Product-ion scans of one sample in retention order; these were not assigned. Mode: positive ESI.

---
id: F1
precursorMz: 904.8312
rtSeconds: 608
productMz: [102.1278, 575.5051, 577.5161, 579.5372, 603.5366, 873.7540, 884.7689, 889.7495, 890.7021, 890.8064]
abundance: [6, 5, 20, 15, 6, 6, 5, 16, 6, 100]

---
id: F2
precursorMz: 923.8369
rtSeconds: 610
productMz: [203.1783, 269.2263, 287.2365, 288.2402, 313.2582, 337.2737, 339.2897, 340.2923, 575.5042, 576.5074, 599.5031, 600.5065, 601.5190, 602.5223, 603.5354, 604.5373, 605.5553, 623.5031, 624.5076, 625.5214, 626.5227, 649.5204, 650.5223, 888.7532, 896.7696, 906.7648, 916.8258, 920.8472]
abundance: [6, 6, 9, 6, 5, 7, 10, 5, 21, 27, 5, 7, 59, 100, 19, 30, 8, 25, 46, 23, 49, 10, 24, 7, 8, 78, 27, 6]

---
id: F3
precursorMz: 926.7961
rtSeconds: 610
productMz: [203.1782, 287.2363, 337.2765, 339.2883, 340.2931, 575.5034, 576.5062, 600.5066, 601.5193, 602.5226, 603.5345, 604.5350, 623.5012, 624.5062, 625.5176, 626.5228, 628.5389, 649.5246, 650.5240, 888.7595, 906.7645, 923.7925, 926.7991]
abundance: [4, 4, 5, 9, 4, 14, 21, 5, 39, 74, 12, 23, 15, 32, 17, 33, 4, 7, 17, 4, 31, 100, 58]

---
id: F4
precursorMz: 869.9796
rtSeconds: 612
productMz: [509.4577, 521.4616, 523.4723, 535.4715, 537.4871, 549.4882, 551.5012, 563.5034, 577.5203, 591.5353, 601.5123, 808.7420]
abundance: [31, 8, 12, 39, 14, 29, 8, 30, 6, 6, 22, 100]

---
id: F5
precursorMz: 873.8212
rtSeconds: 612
productMz: [239.2364, 243.2100, 245.2260, 261.2208, 262.2247, 263.2362, 264.2400, 313.2737, 314.2773, 337.2740, 339.2888, 550.4913, 573.4868, 574.4901, 575.5011, 576.5045, 577.5173, 578.5201, 599.5016, 600.5056, 601.5203, 602.5196, 604.5377, 838.7383, 856.7463, 870.9921]
abundance: [3, 3, 4, 11, 5, 10, 5, 8, 4, 5, 5, 4, 38, 56, 77, 100, 37, 50, 63, 94, 24, 38, 5, 22, 97, 9]

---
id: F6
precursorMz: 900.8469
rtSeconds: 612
productMz: [263.2363, 339.2879, 575.5015, 576.5066, 577.5109, 599.5025, 600.5062, 601.5125, 602.5211, 603.5248, 604.5390, 605.5396, 626.5234, 627.5281, 865.7575, 881.7632, 883.7657, 897.9219]
abundance: [4, 3, 3, 4, 4, 35, 51, 100, 58, 75, 15, 16, 3, 5, 9, 3, 67, 4]

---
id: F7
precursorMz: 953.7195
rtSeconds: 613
productMz: [575.4999, 601.5222, 603.5345, 625.5206, 627.5330, 649.5198, 651.5395, 675.5385, 931.7731, 942.8527, 948.8074]
abundance: [10, 26, 5, 5, 10, 15, 12, 7, 15, 5, 100]

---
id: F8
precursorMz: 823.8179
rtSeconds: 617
productMz: [239.2372, 265.2526, 521.4570, 522.4599, 523.4710, 524.4735, 549.4862, 550.4893, 551.5015, 552.5059, 577.5181, 578.5208, 605.5510, 606.5536, 806.7330, 821.1368]
abundance: [4, 3, 8, 12, 86, 77, 100, 84, 30, 37, 61, 75, 4, 9, 7, 4]

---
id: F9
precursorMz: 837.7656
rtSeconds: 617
productMz: [211.2050, 239.2359, 521.4574, 522.4610, 523.4726, 524.4761, 549.4890, 550.4916, 551.5036, 552.5081, 577.5199, 578.5239, 606.5534, 837.7613]
abundance: [3, 4, 4, 7, 41, 69, 55, 100, 15, 27, 32, 71, 6, 33]

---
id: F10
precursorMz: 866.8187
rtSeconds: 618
productMz: [88.1126, 549.4821, 561.4866, 563.5024, 565.5193, 573.4890, 575.5057, 577.5178, 587.5019, 589.5184, 601.5183, 603.5350, 842.8344, 843.7482, 860.7674]
abundance: [19, 3, 28, 32, 5, 8, 16, 6, 23, 5, 22, 13, 4, 5, 100]

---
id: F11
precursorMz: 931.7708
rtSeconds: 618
productMz: [903.7429, 919.7108, 919.8505, 931.7632]
abundance: [36, 5, 59, 100]

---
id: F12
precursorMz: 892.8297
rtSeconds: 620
productMz: [88.1125, 577.5228, 587.5001, 589.5184, 591.5338, 599.5036, 601.5188, 868.8499, 869.7706, 886.7889, 889.8021, 892.8284]
abundance: [6, 4, 5, 13, 4, 6, 7, 7, 6, 46, 100, 23]

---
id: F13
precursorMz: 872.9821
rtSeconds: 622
productMz: [369.3530, 551.5026, 573.4885, 575.5040, 577.5162, 599.5001, 601.5213, 855.7380]
abundance: [5, 13, 9, 100, 8, 23, 6, 10]

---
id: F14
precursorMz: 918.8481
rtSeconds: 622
productMz: [88.1128, 575.5054, 612.8851, 613.8917, 614.8954, 615.9004, 872.7749, 918.8473]
abundance: [4, 9, 7, 85, 100, 8, 12, 27]

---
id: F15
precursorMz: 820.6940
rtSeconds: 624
productMz: [369.3518, 714.6196, 820.6997]
abundance: [100, 23, 53]

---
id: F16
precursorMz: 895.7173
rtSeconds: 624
productMz: [264.2661, 369.3517, 615.6249, 714.6154, 820.6993, 895.7188]
abundance: [5, 51, 4, 18, 100, 93]

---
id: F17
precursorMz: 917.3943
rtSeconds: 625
productMz: [611.8810, 612.8851, 613.8920, 614.8950, 915.8162]
abundance: [22, 100, 57, 6, 6]

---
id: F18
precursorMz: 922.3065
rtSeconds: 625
productMz: [611.8777, 612.8864, 613.8924, 614.8926, 917.3491, 917.7742, 922.3065]
abundance: [10, 100, 57, 6, 61, 4, 33]

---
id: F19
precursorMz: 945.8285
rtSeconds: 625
productMz: [88.1124, 612.8844, 613.8920, 917.3449, 922.2933, 922.7313, 930.7654, 931.7733]
abundance: [18, 5, 3, 8, 13, 12, 100, 7]

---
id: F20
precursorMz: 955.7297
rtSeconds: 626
productMz: [922.2961, 922.7411, 930.7618, 931.7619, 945.7467, 945.8694]
abundance: [7, 6, 69, 4, 12, 100]

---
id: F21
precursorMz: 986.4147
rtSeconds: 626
productMz: [930.7679, 945.8651, 955.7717, 970.8823, 986.4190]
abundance: [4, 6, 28, 100, 6]

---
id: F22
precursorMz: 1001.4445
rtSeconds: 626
productMz: [930.7776, 945.8629, 955.7719, 970.8817, 986.4197, 986.8243, 986.8911, 1001.4343]
abundance: [4, 7, 24, 100, 9, 3, 12, 4]

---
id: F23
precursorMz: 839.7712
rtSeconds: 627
productMz: [535.4734, 537.4883, 549.4874, 551.5034, 563.5053, 565.5140, 566.5154, 577.5206, 579.5320, 591.5346, 836.7736, 839.7817]
abundance: [5, 57, 15, 22, 84, 13, 3, 46, 4, 11, 100, 32]

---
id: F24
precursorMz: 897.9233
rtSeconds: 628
productMz: [537.4907, 563.5071, 577.5216, 599.5089, 601.5200, 836.7745, 839.7769, 841.7269, 883.6910, 883.7716]
abundance: [3, 5, 4, 5, 5, 10, 5, 52, 6, 100]

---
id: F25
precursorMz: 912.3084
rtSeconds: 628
productMz: [264.2684, 269.2267, 287.2364, 565.5164, 591.5353, 599.5021, 601.5198, 607.8518, 608.8620, 609.8672, 611.5049, 613.5207, 614.6205, 615.5312, 625.5217, 627.5349, 630.6193, 632.6340, 639.5373, 830.7259, 836.7714, 839.7809, 841.7268, 883.7715, 894.8658, 895.7746, 897.7613, 912.3168]
abundance: [15, 6, 9, 9, 86, 8, 5, 5, 7, 6, 7, 20, 18, 6, 21, 7, 7, 8, 5, 6, 7, 5, 33, 76, 100, 25, 39, 33]

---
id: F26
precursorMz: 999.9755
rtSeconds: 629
productMz: [921.7420, 921.8652, 941.8320, 999.9755]
abundance: [18, 13, 100, 10]

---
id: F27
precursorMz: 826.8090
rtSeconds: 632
productMz: [523.4730, 524.4751, 525.4742, 551.5045, 552.5063, 553.5087, 579.5359, 824.7716]
abundance: [14, 3, 3, 100, 20, 22, 10, 39]

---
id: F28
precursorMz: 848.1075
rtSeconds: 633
productMz: [523.4778, 524.4740, 525.4901, 551.5026, 552.5071, 553.5082, 575.5056, 579.5428, 580.5339, 581.5557, 824.7720, 826.7733, 829.7254]
abundance: [10, 7, 4, 67, 46, 58, 8, 9, 4, 4, 32, 95, 100]

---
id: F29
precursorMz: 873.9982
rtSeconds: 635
productMz: [147.1158, 161.1319, 175.1476, 243.2108, 259.2408, 287.2723, 369.3517, 575.5016, 576.5062, 577.5187, 601.5208, 666.6173]
abundance: [4, 5, 3, 4, 3, 4, 100, 6, 3, 4, 4, 8]

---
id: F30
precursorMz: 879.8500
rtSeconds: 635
productMz: [575.5016, 576.5074, 577.5151, 578.5215, 579.5256, 580.5292, 581.5423, 582.5443, 603.5360, 604.5389, 605.5417, 606.5452, 862.7852, 873.7714, 874.7872, 876.9995]
abundance: [3, 8, 27, 65, 100, 82, 13, 10, 7, 35, 69, 62, 9, 3, 3, 4]

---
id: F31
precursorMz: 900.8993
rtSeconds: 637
productMz: [579.5389, 599.5045, 601.5180, 603.5314, 627.5369, 671.5726, 883.7682, 885.7827]
abundance: [3, 4, 32, 26, 3, 100, 4, 48]

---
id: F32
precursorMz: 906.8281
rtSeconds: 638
productMz: [575.5052, 576.5085, 577.5092, 579.5341, 599.5007, 601.5169, 602.5265, 603.5285, 604.5313, 605.5386, 606.5439, 607.5503, 608.5578, 609.5652, 627.5336, 631.5579, 632.5646, 633.5673, 671.5732, 883.7760, 885.7855, 889.8020, 899.7892, 900.8010, 906.8306]
abundance: [1, 2, 2, 1, 1, 7, 2, 10, 10, 15, 15, 13, 6, 4, 1, 1, 1, 2, 11, 1, 7, 3, 2, 21, 100]

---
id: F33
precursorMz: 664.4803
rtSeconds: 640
productMz: [361.3122, 369.3522, 372.3627, 373.3117, 649.5909]
abundance: [11, 24, 17, 8, 100]

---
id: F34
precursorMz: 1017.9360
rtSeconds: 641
productMz: [369.3525, 605.5528, 627.5370, 629.5549, 631.5701, 633.5826, 649.5912, 737.6978, 911.8120, 928.8297, 961.8242, 978.8538, 1017.9399]
abundance: [51, 2, 2, 3, 3, 3, 2, 2, 2, 8, 2, 31, 100]

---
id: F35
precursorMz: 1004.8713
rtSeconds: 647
productMz: [605.5493, 633.5810, 954.8474, 959.7985, 1004.8713]
abundance: [3, 3, 32, 100, 18]

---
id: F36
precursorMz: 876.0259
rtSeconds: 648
productMz: [551.5048, 576.5039, 577.5176, 578.5181, 579.5364, 602.5212, 603.5333, 607.5659, 852.8040]
abundance: [57, 6, 9, 7, 100, 6, 4, 4, 61]

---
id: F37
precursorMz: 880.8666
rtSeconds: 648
productMz: [551.5034, 577.5208, 578.5222, 579.5299, 580.5370, 581.5402, 605.5524, 606.5543, 607.5583, 863.7980]
abundance: [11, 40, 47, 100, 45, 48, 39, 45, 66, 3]

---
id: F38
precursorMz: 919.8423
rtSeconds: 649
productMz: [59.0627, 620.5687, 883.7753, 899.7734, 919.8469]
abundance: [8, 5, 81, 37, 100]

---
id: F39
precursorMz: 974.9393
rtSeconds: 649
productMz: [88.1133, 883.7570, 883.7930, 899.7865, 919.8459, 948.7705, 948.8099, 948.8912, 962.8289, 963.8270]
abundance: [33, 8, 6, 4, 33, 3, 6, 42, 100, 3]

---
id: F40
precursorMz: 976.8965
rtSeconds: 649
productMz: [88.1130, 883.7734, 919.8482, 948.8812, 962.8259, 974.9117]
abundance: [7, 4, 11, 18, 44, 100]

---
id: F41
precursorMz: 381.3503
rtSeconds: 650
productMz: [60.0829, 102.1272, 103.1309, 147.1160, 381.3548]
abundance: [4, 100, 33, 3, 17]

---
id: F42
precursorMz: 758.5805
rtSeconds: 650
productMz: [184.0711, 369.3514, 383.3673, 663.4536, 668.6362, 680.6288, 680.6570]
abundance: [15, 100, 74, 10, 23, 12, 5]

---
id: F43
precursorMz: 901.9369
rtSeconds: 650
productMz: [184.0728, 369.3492, 383.3657, 495.2590, 601.5109, 602.5288, 603.5195, 603.5416, 604.5446, 607.3850, 663.4554, 668.6326, 680.6353, 758.5670]
abundance: [30, 79, 62, 4, 8, 17, 6, 4, 10, 5, 12, 28, 21, 100]

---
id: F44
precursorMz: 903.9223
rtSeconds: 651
productMz: [184.0723, 369.3504, 383.3644, 577.5166, 578.5289, 600.5031, 601.5126, 602.5198, 603.5330, 604.5389, 605.5502, 606.5529, 607.5743, 630.5539, 668.6346, 680.6287, 758.5692, 884.7830, 901.7984]
abundance: [4, 32, 25, 4, 3, 3, 13, 36, 59, 61, 35, 10, 4, 5, 10, 10, 48, 3, 100]

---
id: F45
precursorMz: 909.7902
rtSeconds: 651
productMz: [575.5039, 577.5168, 579.5306, 603.5349, 605.5499, 607.5657, 631.5632, 904.8347, 909.7881]
abundance: [2, 2, 2, 36, 42, 10, 5, 12, 100]

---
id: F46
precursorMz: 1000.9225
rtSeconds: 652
productMz: [88.1126, 909.7869, 945.8647, 988.8548, 1000.9277]
abundance: [4, 100, 51, 99, 32]

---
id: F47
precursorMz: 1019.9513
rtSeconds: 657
productMz: [369.3513, 673.5909, 737.6964, 1019.9537]
abundance: [40, 69, 3, 100]

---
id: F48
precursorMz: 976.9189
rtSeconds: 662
productMz: [885.7848, 927.7889, 976.9109]
abundance: [28, 100, 57]

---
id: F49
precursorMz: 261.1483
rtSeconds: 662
productMz: [98.9703, 121.1071, 158.0110, 203.1261]
abundance: [68, 100, 86, 32]

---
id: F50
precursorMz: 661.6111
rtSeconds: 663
productMz: [293.2447, 301.1411, 413.2662]
abundance: [5, 32, 100]

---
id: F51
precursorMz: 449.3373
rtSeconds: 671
productMz: [59.0625, 139.0757, 163.1462, 165.0894, 289.2891, 299.2757, 301.1465, 307.2986, 385.3465, 397.2577, 397.3829, 403.3541, 417.3708, 427.3607, 445.2506, 445.3690, 449.3381]
abundance: [89, 3, 3, 4, 8, 3, 3, 9, 6, 4, 92, 6, 11, 11, 33, 100, 54]

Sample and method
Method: QTOF positive mode
Run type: pooled QC
Project: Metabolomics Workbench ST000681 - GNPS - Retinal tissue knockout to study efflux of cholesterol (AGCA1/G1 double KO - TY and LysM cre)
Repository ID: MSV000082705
